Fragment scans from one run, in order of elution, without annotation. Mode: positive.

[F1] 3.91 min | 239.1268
major (>50%): 105.017 163.043 163.078 164.071 197.126 237.160
moderate (10-50%): 96.086 168.078 233.055 237.135

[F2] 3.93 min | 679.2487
major (>50%): 365.134
moderate (10-50%): 337.103 366.134
minor (<10%): 137.094 149.090 171.099 197.120 255.133 271.142 279.128 279.203 309.167 337.043 338.104 338.200 348.177 363.214 365.050 365.193 365.240 367.143 409.220

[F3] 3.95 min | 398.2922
major (>50%): 398.290
moderate (10-50%): 212.164 268.189
minor (<10%): 83.050 111.063 112.073 160.986 165.094 225.044 228.128 230.081 247.152 264.061 275.198 284.187 293.139 293.211 296.036 345.013 381.264 383.233 396.275

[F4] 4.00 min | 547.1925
major (>50%): 337.102
moderate (10-50%): 233.074 338.101
minor (<10%): 109.098 115.958 149.095 163.078 173.100 223.073 223.129 249.102 277.105 283.030 308.159 327.110 333.084 337.010 339.111 377.186 526.242 544.249 545.280

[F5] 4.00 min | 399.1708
major (>50%): 149.060 190.122 254.172 383.239 397.210
moderate (10-50%): 84.035 85.082 117.081 125.097 130.052 135.075 192.057 233.106 245.115 257.135 281.157 298.236 311.122 337.122 379.216 380.221 397.135

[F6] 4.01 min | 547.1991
major (>50%): 337.105
moderate (10-50%): 233.074 338.098
minor (<10%): 143.113 159.075 234.076 239.185 243.122 263.105 298.177 301.173 311.165 329.174 338.066 346.140 355.098 383.239 468.194 525.927 529.267 531.346 545.257

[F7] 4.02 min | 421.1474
major (>50%): 421.150
moderate (10-50%): 91.057 95.085 183.029 189.111 203.082 205.125 212.043 213.168 229.135 261.108 274.148 296.185 307.178 311.116 349.162 384.172 401.001 402.220 419.169 419.195 419.260

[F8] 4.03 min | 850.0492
major (>50%): 807.981
moderate (10-50%): 675.980 809.009 809.062 850.044
minor (<10%): 81.067 131.075 157.170 173.136 175.158 193.121 230.080 241.120 245.160 277.929 335.146 405.248 451.954 453.270 517.303 686.355 807.802

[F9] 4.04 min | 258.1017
major (>50%): 105.036 163.070 164.078 215.020
moderate (10-50%): 111.112 121.086 133.019 133.079 159.118 160.973 160.990 164.967 179.004 196.999 197.015 207.047 209.072 223.157 235.982 239.132 239.165 240.131

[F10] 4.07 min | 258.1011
major (>50%): 105.034 163.075 164.073 215.020 223.162 258.102
moderate (10-50%): 116.897 121.106 163.116 163.150 178.996 181.122 181.154 197.017 198.017 198.975 199.170 239.117 241.148 241.170 243.146 256.253

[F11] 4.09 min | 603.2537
major (>50%): 365.136
moderate (10-50%): 261.105 366.134
minor (<10%): 109.065 125.064 193.113 197.144 239.113 242.149 244.144 262.113 278.186 287.022 287.074 361.198 363.182 365.044 366.073 367.138 367.195 369.206 522.261

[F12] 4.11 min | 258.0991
major (>50%): 215.022 258.098
moderate (10-50%): 96.983 105.018 105.036 117.091 118.092 160.987 163.060 164.066 164.081 170.120 171.034 173.046 179.002 179.994 191.021 197.013 213.108 238.134 240.116 240.142

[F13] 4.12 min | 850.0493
major (>50%): 808.002
moderate (10-50%): 385.172 675.972 693.992 808.991 850.060
minor (<10%): 105.068 157.057 228.033 236.956 237.106 249.148 332.214 431.946 436.193 452.186 452.246 563.967 583.209 635.889 807.867 807.909

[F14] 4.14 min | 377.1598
major (>50%): 105.034 160.993 258.094 295.079
moderate (10-50%): 123.045 149.061 168.060 178.990 194.086 197.018 197.084 199.082 209.052 215.019 235.082 258.177 277.078 299.160 313.097 314.096 359.221 362.270

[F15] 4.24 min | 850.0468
major (>50%): 808.002
moderate (10-50%): 95.089 232.114 286.164 807.896 808.995 850.059
minor (<10%): 164.101 175.095 209.127 245.148 265.167 291.136 437.163 463.297 564.001 597.349 625.329 665.361 675.981 717.294 807.841

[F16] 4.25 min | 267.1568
major (>50%): 155.080 161.135 173.131 181.046 189.123 207.054 215.146 216.017 227.120 249.184
moderate (10-50%): 223.203 227.042 233.132 233.194 251.195

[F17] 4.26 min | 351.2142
major (>50%): 351.210
moderate (10-50%): 247.136 332.197 333.213 349.166 349.210
minor (<10%): 127.150 149.063 163.114 164.109 180.104 200.012 265.141 275.168 289.192 320.186 327.156 331.228 334.245 335.167 335.220 349.234

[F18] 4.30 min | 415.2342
major (>50%): 105.072 107.080 130.124 153.098 227.134 239.119 302.196 302.237 338.278 355.204 398.205 398.240 413.303
moderate (10-50%): 169.090 183.095 189.085 230.167 233.047 235.094 257.141 279.107 413.329

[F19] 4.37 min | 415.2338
major (>50%): 415.234
moderate (10-50%): 97.091 105.995 119.089 125.099 193.123 194.089 211.137 221.128 227.131 229.109 233.085 245.077 254.173 307.186 367.194 369.219 387.133 389.206 399.220 413.193 413.273

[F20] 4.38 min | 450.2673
major (>50%): 97.057 97.098 129.053 162.095 207.103 227.114 305.128 393.265 397.232 414.275 415.217 430.227 431.229
moderate (10-50%): 173.117 211.148 240.123 243.107 253.133 264.206 270.173 282.234 414.205

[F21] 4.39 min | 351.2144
major (>50%): 351.211
moderate (10-50%): 349.187
minor (<10%): 93.071 145.050 151.082 151.098 177.160 189.083 193.127 200.108 207.111 231.073 247.158 264.045 266.142 269.239 275.148 279.229 315.128 332.249 333.188 339.241

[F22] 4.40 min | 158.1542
major (>50%): 158.151
moderate (10-50%): 87.048 96.998
minor (<10%): 116.955 125.009 137.096 138.920

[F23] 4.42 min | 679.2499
major (>50%): 337.105 365.136
moderate (10-50%): 338.110 351.200 353.234 365.076 366.134
minor (<10%): 81.065 125.059 221.913 261.095 337.051 349.108 349.203 352.219 363.184 365.203 367.151 367.199 387.223 422.163 677.360

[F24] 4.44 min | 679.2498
major (>50%): 337.107 365.135
moderate (10-50%): 351.210 353.229 366.138
minor (<10%): 191.110 197.079 243.145 285.100 313.228 338.052 338.105 349.189 350.192 352.216 357.048 363.162 365.195 367.156 385.163 464.773 677.410

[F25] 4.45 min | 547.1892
major (>50%): 337.101
moderate (10-50%): 233.060 337.058 338.108
minor (<10%): 121.094 228.126 234.090 235.063 265.011 265.142 286.023 306.234 317.123 327.186 336.979 353.238 363.152 404.229 453.243 511.319 533.327 544.321

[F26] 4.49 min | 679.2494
major (>50%): 365.137
moderate (10-50%): 337.100 366.141
minor (<10%): 83.058 166.089 203.071 214.122 236.186 243.106 248.088 263.167 338.053 338.096 349.210 352.193 353.199 353.233 367.101 369.178 387.207 662.346 677.355

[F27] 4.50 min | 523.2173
major (>50%): 117.071 283.133 403.167 463.186 521.279
moderate (10-50%): 111.062 121.060 125.056 169.056 183.112 214.070 230.160 244.237 253.094 305.269 311.163 324.219 343.145 396.196 449.202 463.098 464.220

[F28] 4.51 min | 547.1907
major (>50%): 337.104
moderate (10-50%): 233.079 280.162 338.076 338.111
minor (<10%): 173.121 229.062 254.969 262.085 279.222 302.162 309.164 313.212 335.216 338.194 339.119 340.169 357.139 366.248 446.212 502.294 544.298

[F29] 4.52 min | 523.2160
major (>50%): 523.215
moderate (10-50%): 123.050 185.039 199.086 201.130 226.160 267.160 269.185 286.829 287.084 300.071 301.041 311.257 340.170 383.226 403.167 404.187 421.238 463.217 471.297 521.253 521.329

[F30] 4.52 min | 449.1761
major (>50%): 449.175
moderate (10-50%): 245.141 333.093 429.240 447.242
minor (<10%): 97.065 107.082 173.117 183.056 205.090 227.131 232.126 233.083 235.088 241.152 259.149 289.186 302.101 349.177 429.198 430.254 447.285

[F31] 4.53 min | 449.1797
major (>50%): 144.120 185.115 189.106 203.123 225.093 233.070 246.142 333.092 415.256 429.252 447.290 447.311
moderate (10-50%): 160.990 167.100 190.102 192.110 241.130 255.133 261.118 276.182 289.181 387.243

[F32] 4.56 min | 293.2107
major (>50%): 275.207 277.221 293.208
moderate (10-50%): 94.081 99.067 99.085 105.069 109.093 139.103 167.089 170.097 175.062 179.112 211.168 215.054 223.118 233.150 235.129 257.180 273.188 275.178 277.187

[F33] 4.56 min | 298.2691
major (>50%): 163.075
moderate (10-50%): 95.084 97.092 105.034 108.093 109.099 137.097 141.090 150.137 153.092 169.080 180.147 195.130 223.174 239.223 257.244 278.173 279.234 280.226 281.189 296.219 298.270

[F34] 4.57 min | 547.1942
major (>50%): 337.106
moderate (10-50%): 233.075 314.161 337.059 337.155 338.111 545.421
minor (<10%): 107.088 162.125 189.093 229.081 319.169 343.153 355.182 383.157 393.178 421.072 435.213 447.161 462.298 469.211 527.322

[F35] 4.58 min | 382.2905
major (>50%): 226.143 382.290
moderate (10-50%): 85.099 105.036 128.121 168.104 171.086 195.157 196.163 213.104 223.125 226.096 229.148 232.133 242.081 267.183 275.198 347.215 348.229 360.243 364.191 380.191

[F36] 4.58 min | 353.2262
major (>50%): 353.227
moderate (10-50%): 105.025 178.989 228.157 233.045 291.199 308.147 351.209
minor (<10%): 159.097 167.143 197.015 211.091 217.167 237.069 237.150 292.179 305.155 317.174 317.209 318.216 336.197 337.215

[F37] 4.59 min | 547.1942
major (>50%): 337.103
moderate (10-50%): 161.104 233.077 285.000 338.108 545.327
minor (<10%): 199.093 227.160 237.077 239.048 244.170 262.120 268.118 301.159 309.209 327.208 331.126 333.205 338.039 485.107 502.099 545.298

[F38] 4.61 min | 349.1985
major (>50%): 149.061 165.056
moderate (10-50%): 121.028 122.039 123.046 149.015 149.032 151.004 165.012 166.059 173.144 187.137 231.106 247.121 285.119 301.139 315.170 333.160 333.211 334.211 347.143 347.191

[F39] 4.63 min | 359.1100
major (>50%): 163.075
moderate (10-50%): 105.036 149.019 149.039 149.062 167.107 181.087 187.120 193.027 225.120 269.143 305.180 357.243 357.314
minor (<10%): 164.082 171.087 215.107 247.164 301.137 313.190 325.123 357.134

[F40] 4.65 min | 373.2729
major (>50%): 355.269
moderate (10-50%): 105.035 107.086 149.057 151.079 173.133 183.032 189.108 201.149 213.170 239.186 249.054 251.198 255.128 261.190 273.187 293.197 309.169 337.215 356.267 371.209 371.276

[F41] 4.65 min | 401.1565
major (>50%): 401.151
moderate (10-50%): 91.060 132.104 163.083 198.013 211.134 243.198 247.139 364.306
minor (<10%): 105.033 125.097 137.130 175.152 193.117 227.213 263.071 278.229 296.229 325.186 337.216 361.036 382.137

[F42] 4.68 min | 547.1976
major (>50%): 337.109
moderate (10-50%): 227.951 233.077 337.053 338.098
minor (<10%): 169.101 184.951 217.141 250.098 257.163 261.115 264.100 292.102 305.134 310.183 322.226 342.073 345.170 351.168 413.152 491.267 494.242

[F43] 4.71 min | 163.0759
major (>50%): 163.078
moderate (10-50%): 105.029 121.037 135.042
minor (<10%): 91.056

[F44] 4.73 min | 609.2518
major (>50%): 300.285 609.259
moderate (10-50%): 111.078 117.069 129.070 146.081 228.151 246.131 267.165 293.162 300.231 301.292 337.096 338.122 369.209 448.276 489.245 490.218 549.232 550.234 607.310 607.342

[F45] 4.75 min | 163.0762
major (>50%): 163.073
moderate (10-50%): 105.031 106.021 106.042
minor (<10%): 106.881

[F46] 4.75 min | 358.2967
major (>50%): 163.074
moderate (10-50%): 95.013 95.079 120.089 125.095 160.106 161.096 163.027 163.051 167.060 187.109 225.114 240.117 245.076 247.204 278.146 305.214 322.270 339.085 339.196 356.262 358.297

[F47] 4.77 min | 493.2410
major (>50%): 493.240
minor (<10%): 125.105 143.048 172.075 233.121 243.162 249.105 267.158 285.089 286.160 295.084 332.263 370.241 374.261 459.276 459.323 473.315 475.253 477.275 477.302 491.275 491.349

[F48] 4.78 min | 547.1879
major (>50%): 337.109
moderate (10-50%): 300.291 338.111
minor (<10%): 149.041 168.065 233.077 233.110 234.070 237.112 239.161 245.149 271.160 307.191 335.233 337.249 342.206 357.177 359.200 387.164 511.294 529.301 530.316

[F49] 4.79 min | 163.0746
major (>50%): 105.031
moderate (10-50%): 106.038

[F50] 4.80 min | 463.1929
major (>50%): 463.190
moderate (10-50%): 347.110 432.283 461.215
minor (<10%): 127.078 163.082 189.113 207.145 211.089 211.117 264.148 291.155 303.163 317.133 327.078 342.658 351.166 382.245 407.234 409.275 431.960 461.303

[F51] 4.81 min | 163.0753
major (>50%): 105.035 163.078
minor (<10%): 117.976 121.974

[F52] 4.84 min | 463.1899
major (>50%): 463.190
moderate (10-50%): 189.118 239.179 243.086 269.136 347.128 389.183 446.314 447.300
minor (<10%): 99.085 120.083 139.025 164.145 191.137 213.148 262.140 263.115 266.210 286.221 297.128 349.201 384.276

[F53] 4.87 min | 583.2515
major (>50%): 337.104
moderate (10-50%): 267.153 269.134 337.049 337.237 338.102
minor (<10%): 149.067 298.154 301.309 323.188 335.213 336.185 336.774 339.114 351.154 447.176 497.263 521.248 523.293 564.379 581.291 581.319

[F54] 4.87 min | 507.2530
major (>50%): 261.110
moderate (10-50%): 95.083 175.148 177.109 191.147 223.902 245.145 251.140 259.053 260.193 262.119 267.097 269.126 278.209 327.195 331.183 333.156 352.213 404.190 488.283 490.251 505.246

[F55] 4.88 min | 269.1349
major (>50%): 269.132
moderate (10-50%): 119.048 161.084 209.114 233.193 252.194 267.178
minor (<10%): 167.095 207.170 263.055 267.153

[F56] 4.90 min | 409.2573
major (>50%): 409.252
moderate (10-50%): 105.034 123.041 179.073 187.118 208.060 209.116 239.164 249.144 259.136 268.192 296.162 309.072 319.240 347.198 352.205 353.174 369.027 369.128 372.249 407.249 407.332

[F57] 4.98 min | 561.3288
major (>50%): 171.159 176.108 197.018 231.096 245.141 249.182 259.199 263.170 267.163 337.100 349.170 356.141 373.224 387.202 387.236 388.253 397.209 503.298 525.296 545.337 559.298 559.334

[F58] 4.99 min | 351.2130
major (>50%): 349.203 351.209
moderate (10-50%): 105.019 151.113 158.993 189.116 195.100 217.122 225.107 278.225 295.098 305.172 309.181 312.303 315.274 315.307 317.221 332.190 333.200 347.202 349.104 349.156

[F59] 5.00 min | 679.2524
major (>50%): 337.100 365.136
moderate (10-50%): 338.108 366.142
minor (<10%): 243.108 251.121 275.206 335.225 336.221 337.212 339.082 339.111 351.210 353.180 361.203 365.040 367.150 367.208 369.208 395.210 431.189 439.175

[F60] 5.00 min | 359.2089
major (>50%): 163.075
moderate (10-50%): 97.063 105.035 121.063 125.093 171.099 187.099 223.149 227.038 283.035 339.194 341.186 357.208
minor (<10%): 105.000 167.104 183.128 201.123 201.163 213.136 243.131 249.111 343.252

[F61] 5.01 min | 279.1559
major (>50%): 95.087 261.226 279.155
moderate (10-50%): 93.072 96.090 121.101 135.123 141.135 142.127 149.130 151.108 163.104 163.155 167.110 187.109 195.142 223.189 233.126 242.053 261.151 263.157 277.203

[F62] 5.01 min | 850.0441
major (>50%): 807.997
moderate (10-50%): 306.190 451.949 563.979 675.945 807.897 808.972 850.047
minor (<10%): 177.093 221.117 263.146 266.120 269.930 278.135 319.924 331.213 383.138 431.947 448.235 472.965 503.281 768.698

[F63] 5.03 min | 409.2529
major (>50%): 409.252
minor (<10%): 105.016 105.030 111.113 130.046 141.123 157.100 171.059 175.125 181.043 199.162 210.187 216.179 265.064 293.210 310.217 329.058 369.202 376.306 387.169 407.236 407.285

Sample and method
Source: Homo sapiens
MS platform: maXis
Study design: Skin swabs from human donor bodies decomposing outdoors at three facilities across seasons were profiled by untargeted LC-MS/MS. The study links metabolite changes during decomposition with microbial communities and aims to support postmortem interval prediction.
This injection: extract: 80% methanol; treatment: decomposition of donor body outdoors; material: skin swab; method: reverse phase C18, positive ESI, maXis II; clinical group: deceased
Project: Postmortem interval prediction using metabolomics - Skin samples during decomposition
